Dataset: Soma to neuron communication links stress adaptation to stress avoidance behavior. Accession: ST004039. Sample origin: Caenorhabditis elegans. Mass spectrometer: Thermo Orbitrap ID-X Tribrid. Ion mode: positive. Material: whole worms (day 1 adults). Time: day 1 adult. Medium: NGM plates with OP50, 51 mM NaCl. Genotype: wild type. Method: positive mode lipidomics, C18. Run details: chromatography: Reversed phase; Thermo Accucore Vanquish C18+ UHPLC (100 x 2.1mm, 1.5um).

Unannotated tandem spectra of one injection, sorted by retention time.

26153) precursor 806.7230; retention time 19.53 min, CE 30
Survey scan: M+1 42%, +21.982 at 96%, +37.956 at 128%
tall | 88.1118 / 184.0737
medium | 101.9220 / 644.0051

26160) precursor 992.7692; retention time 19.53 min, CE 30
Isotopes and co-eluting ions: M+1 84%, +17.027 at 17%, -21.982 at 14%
tall | 169.9153 / 430.2691 / 976.1993

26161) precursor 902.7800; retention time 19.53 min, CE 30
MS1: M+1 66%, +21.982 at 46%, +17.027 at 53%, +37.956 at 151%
tall | 95.0853 / 97.1009 / 105.0697 / 109.1015 / 119.0854 / 121.1010 / 133.1025 / 135.1169 / 149.1335 / 175.1479 / 179.1430 / 184.0737 / 291.0475 / 341.9455 / 540.9860 / 583.4669 / 587.4951 / 589.5078

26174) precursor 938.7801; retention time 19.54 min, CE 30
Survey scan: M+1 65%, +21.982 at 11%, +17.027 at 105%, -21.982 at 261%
tall | 165.8797 / 171.8148 / 184.0734 / 741.1766 / 850.6596 / 871.1679

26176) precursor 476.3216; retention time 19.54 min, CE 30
tall | 88.1121 / 102.1271
medium | 89.9947 / 299.1220

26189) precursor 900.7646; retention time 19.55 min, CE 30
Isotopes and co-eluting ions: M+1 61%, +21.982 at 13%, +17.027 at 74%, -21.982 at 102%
tall | 109.1013 / 121.1011 / 131.0847 / 179.1436 / 184.0734 / 206.1546 / 239.0909 / 259.2065 / 277.2192 / 580.7656 / 585.4875 / 589.5216 / 601.4888 / 615.5033

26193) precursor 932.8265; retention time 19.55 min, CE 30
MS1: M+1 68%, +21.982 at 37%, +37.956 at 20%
tall | 106.1383 / 109.1011 / 149.1334 / 261.2208 / 469.4784 / 589.5200 / 601.5182 / 603.5334

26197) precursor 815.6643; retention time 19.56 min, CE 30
tall | 88.1118 / 95.0944 / 184.0744 / 187.1560 / 213.8665 / 421.7632 / 486.3507 / 681.3151

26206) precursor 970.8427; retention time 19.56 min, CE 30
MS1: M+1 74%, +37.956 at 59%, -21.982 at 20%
tall | 563.5042 / 577.5200
medium | 310.3110 / 511.1991

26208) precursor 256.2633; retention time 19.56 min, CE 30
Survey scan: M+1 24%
tall | 256.2636
medium | 53.0574 / 194.0104

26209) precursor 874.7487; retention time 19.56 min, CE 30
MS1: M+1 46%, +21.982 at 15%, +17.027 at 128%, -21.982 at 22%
tall | 109.1006 / 179.1437 / 184.0728 / 241.9400 / 284.2677 / 589.4908

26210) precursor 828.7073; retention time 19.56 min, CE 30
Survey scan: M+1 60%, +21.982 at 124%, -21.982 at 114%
tall | 184.0725 / 233.3231 / 327.7480

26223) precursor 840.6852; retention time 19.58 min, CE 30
tall | 91.0543 / 95.0855 / 109.1010 / 121.1015 / 520.4460 / 521.4452 / 774.5205

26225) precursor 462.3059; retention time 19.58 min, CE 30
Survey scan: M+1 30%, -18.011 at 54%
tall | 88.1118 / 102.1277
medium | 94.1609 / 220.0125

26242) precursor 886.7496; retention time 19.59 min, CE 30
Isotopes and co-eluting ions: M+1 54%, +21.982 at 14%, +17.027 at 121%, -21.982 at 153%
tall | 101.8445 / 184.0735 / 471.2375

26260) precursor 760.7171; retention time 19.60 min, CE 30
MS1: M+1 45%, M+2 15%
tall | 88.1119
short | 133.0862 / 177.1137 / 184.0735 / 475.3672

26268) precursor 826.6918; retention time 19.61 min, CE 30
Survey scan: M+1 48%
tall | 93.0696 / 95.0855 / 97.1006 / 105.0697 / 121.1010 / 123.1171 / 133.1012 / 135.1172 / 145.1019 / 184.0725 / 445.1031 / 505.4247 / 531.4449 / 533.4598 / 688.6378 / 739.1005

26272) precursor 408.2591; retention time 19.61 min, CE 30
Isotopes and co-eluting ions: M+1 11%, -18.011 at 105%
tall | 57.6895 / 74.8156 / 88.1119 / 100.3952 / 113.9697 / 124.3336 / 133.7766

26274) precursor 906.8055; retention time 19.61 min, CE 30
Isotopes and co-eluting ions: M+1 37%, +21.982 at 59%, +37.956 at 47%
tall | 94.8625 / 95.0854 / 121.1004 / 591.5270 / 603.5302

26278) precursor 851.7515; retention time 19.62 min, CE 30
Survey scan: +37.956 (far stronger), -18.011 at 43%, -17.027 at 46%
tall | 93.0698 / 95.0858 / 109.1015 / 121.1015 / 123.1170 / 184.0725 / 339.2910 / 442.9176

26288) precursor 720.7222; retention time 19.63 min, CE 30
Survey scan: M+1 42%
tall | 88.1120
short | 168.0554 / 180.7099 / 308.8614

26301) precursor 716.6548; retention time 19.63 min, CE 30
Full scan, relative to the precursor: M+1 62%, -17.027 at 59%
tall | 89.0596 / 133.0864 / 177.0540 / 184.0721

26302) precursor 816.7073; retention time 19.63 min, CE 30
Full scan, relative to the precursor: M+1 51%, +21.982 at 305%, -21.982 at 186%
tall | 111.8985 / 184.0726 / 210.3420

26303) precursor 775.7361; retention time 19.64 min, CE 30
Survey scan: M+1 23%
tall | 95.0858 / 102.1277
medium | 184.0732 / 248.8135

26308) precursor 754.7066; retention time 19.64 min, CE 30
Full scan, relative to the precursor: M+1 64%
tall | 88.1118 / 95.0855 / 184.0730 / 524.8594

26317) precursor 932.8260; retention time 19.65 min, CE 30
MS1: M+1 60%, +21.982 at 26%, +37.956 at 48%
tall | 141.0730 / 193.8981 / 293.2115 / 482.1473 / 491.1324 / 589.5190 / 601.5176

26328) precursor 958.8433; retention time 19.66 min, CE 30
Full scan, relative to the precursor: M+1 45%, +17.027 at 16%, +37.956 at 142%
tall | 551.5057
medium | 102.1274 / 149.1655 / 162.1833 / 310.3114 / 402.7562 / 476.7137 / 713.3272

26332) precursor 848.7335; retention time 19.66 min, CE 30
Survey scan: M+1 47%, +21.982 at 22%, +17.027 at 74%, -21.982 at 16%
tall | 241.2106 / 835.3655

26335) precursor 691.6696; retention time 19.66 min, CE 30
tall | 81.0698 / 83.0857 / 85.1011 / 88.1118 / 97.1008

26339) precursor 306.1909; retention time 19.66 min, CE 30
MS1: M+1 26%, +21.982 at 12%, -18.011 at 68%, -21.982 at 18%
tall | 110.5181 / 190.8371

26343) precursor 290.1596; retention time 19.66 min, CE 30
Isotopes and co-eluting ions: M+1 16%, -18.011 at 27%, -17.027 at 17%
tall | 60.0541 / 101.0615 / 169.0861 / 205.9882

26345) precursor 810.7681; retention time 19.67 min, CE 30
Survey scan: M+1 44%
tall | 102.1274 / 175.3936 / 184.0736 / 219.1907

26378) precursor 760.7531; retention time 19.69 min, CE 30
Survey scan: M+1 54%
tall | 102.1275
short | 88.1120 / 89.0596 / 103.1310 / 145.8995 / 339.8016 / 650.9783 / 719.0582

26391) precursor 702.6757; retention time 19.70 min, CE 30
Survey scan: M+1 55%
tall | 89.0596 / 133.0854
medium | 140.3381 / 160.1448

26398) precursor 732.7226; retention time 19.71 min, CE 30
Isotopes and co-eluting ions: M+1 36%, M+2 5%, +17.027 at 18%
tall | 88.1125 / 89.0597 / 120.9124 / 133.0859 / 177.1123

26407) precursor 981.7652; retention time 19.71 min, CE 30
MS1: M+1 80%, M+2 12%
tall | 165.2711 / 233.4607 / 251.0239 / 403.3300

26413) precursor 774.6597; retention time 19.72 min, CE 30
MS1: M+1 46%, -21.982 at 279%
tall | 95.0853 / 122.7742 / 184.0739

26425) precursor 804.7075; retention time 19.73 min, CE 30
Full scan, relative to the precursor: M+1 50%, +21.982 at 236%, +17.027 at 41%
tall | 184.0732 / 275.7425 / 645.9364 / 695.9568

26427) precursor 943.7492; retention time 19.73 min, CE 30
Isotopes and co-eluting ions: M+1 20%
tall | 105.0697 / 109.1006 / 117.0699 / 119.0855 / 121.1012 / 131.0857 / 163.1492 / 201.1642 / 603.5327 / 943.7404

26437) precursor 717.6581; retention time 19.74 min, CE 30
tall | 81.0699 / 83.0855 / 85.1012 / 95.0857 / 97.1010 / 109.1019 / 121.1013 / 123.1164 / 133.0860 / 135.1167 / 220.2203 / 287.2359 / 305.2473 / 313.8357 / 424.3274 / 475.1585

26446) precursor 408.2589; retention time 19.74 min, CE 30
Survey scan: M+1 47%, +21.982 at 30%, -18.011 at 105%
tall | 70.9749 / 88.1122 / 93.0775 / 97.1062 / 129.0276 / 161.1515 / 195.1220

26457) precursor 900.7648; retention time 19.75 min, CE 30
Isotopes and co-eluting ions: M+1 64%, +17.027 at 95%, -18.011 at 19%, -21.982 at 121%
tall | 184.0730
medium | 149.1333 / 178.9023 / 561.4907 / 615.5015 / 900.7614
short | 141.1761 / 404.8219 / 438.4820 / 846.6417

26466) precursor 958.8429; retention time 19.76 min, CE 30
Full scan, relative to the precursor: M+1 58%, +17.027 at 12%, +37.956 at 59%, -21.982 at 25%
tall | 121.1007 / 310.3119 / 551.5042 / 661.1765
medium | 146.0676

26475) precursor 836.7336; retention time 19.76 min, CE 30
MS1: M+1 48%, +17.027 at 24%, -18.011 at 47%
tall | 95.0853 / 118.9944 / 184.0724 / 257.1534 / 325.2769

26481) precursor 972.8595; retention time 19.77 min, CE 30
tall | 102.1278 / 130.9619 / 166.0123 / 187.0615 / 282.2792 / 283.2820 / 508.9324 / 667.4610 / 670.4918 / 827.1042

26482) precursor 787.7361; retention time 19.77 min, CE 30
tall | 83.0856 / 88.1122 / 95.0854 / 102.1274 / 107.0853 / 109.1010 / 121.1018 / 123.1167 / 135.1172 / 184.0736 / 491.4166 / 493.4221 / 521.4553 / 531.4445 / 545.4500 / 559.4687 / 587.5041 / 762.5988

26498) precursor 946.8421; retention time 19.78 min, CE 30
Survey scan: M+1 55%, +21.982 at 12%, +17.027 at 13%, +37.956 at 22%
tall | 102.1279 / 109.1008 / 158.9499 / 499.5948 / 574.7000 / 613.5195

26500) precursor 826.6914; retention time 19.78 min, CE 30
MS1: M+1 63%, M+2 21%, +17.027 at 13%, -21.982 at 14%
tall | 92.0675 / 95.0856 / 109.1007 / 121.1010 / 184.0735 / 304.2558 / 537.4799 / 547.2349 / 568.4315 / 604.5974

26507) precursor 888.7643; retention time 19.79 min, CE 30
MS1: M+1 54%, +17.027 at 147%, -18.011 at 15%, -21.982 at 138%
tall | 95.0853 / 121.1018 / 137.1328 / 184.0735 / 229.8463 / 277.2153 / 562.2852 / 575.4985 / 589.4839 / 603.4996 / 628.5924 / 707.7186

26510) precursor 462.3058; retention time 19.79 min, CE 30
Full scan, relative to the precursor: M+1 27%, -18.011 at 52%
tall | 88.1118 / 102.1277
medium | 66.2292 / 83.8676 / 96.8370 / 147.5389

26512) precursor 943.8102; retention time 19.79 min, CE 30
tall | 102.0060 / 104.0978 / 107.0856 / 121.1011 / 135.1167 / 147.1180 / 161.1314 / 175.1492 / 287.2387 / 512.1455 / 604.5397 / 640.5338

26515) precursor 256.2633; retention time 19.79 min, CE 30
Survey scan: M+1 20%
tall | 256.2631
medium | 130.8272 / 194.0108
short | 175.9034 / 229.9449

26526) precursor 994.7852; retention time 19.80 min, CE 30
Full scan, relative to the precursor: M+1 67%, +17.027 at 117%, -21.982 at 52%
tall | 310.3117 / 587.5475
medium | 148.8954 / 231.2614

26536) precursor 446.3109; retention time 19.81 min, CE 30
tall | 88.1119 / 102.1277
medium | 52.6435 / 56.6516 / 67.2282 / 71.6592 / 74.0962 / 77.1766 / 86.7786 / 101.2279 / 115.3800

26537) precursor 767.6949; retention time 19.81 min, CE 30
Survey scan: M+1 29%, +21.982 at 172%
tall | 83.0617 / 102.0127 / 102.1276 / 184.0738 / 669.0814

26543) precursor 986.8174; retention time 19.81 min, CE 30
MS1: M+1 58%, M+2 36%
tall | 310.3108 / 311.3142 / 578.5230 / 579.5261
medium | 108.1281 / 109.1012 / 312.3173 / 459.3015 / 577.5233

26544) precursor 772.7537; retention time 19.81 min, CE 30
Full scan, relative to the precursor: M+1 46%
tall | 88.1119
medium | 184.0730
short | 236.2631 / 245.8339 / 305.8410

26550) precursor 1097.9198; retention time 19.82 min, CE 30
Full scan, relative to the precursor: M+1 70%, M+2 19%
tall | 603.5351
medium | 164.9072 / 184.0728 / 310.3096 / 414.3643 / 468.6999 / 810.0123

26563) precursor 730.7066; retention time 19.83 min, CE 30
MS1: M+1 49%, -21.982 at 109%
tall | 107.7994 / 134.2345 / 168.2397 / 339.2916 / 718.2750

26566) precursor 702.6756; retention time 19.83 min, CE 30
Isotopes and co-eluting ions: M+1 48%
tall | 81.0698 / 83.0853 / 89.0595 / 95.0853 / 97.1007 / 109.1011 / 123.1167 / 133.0857 / 140.9414 / 186.2282 / 242.1892 / 467.7678
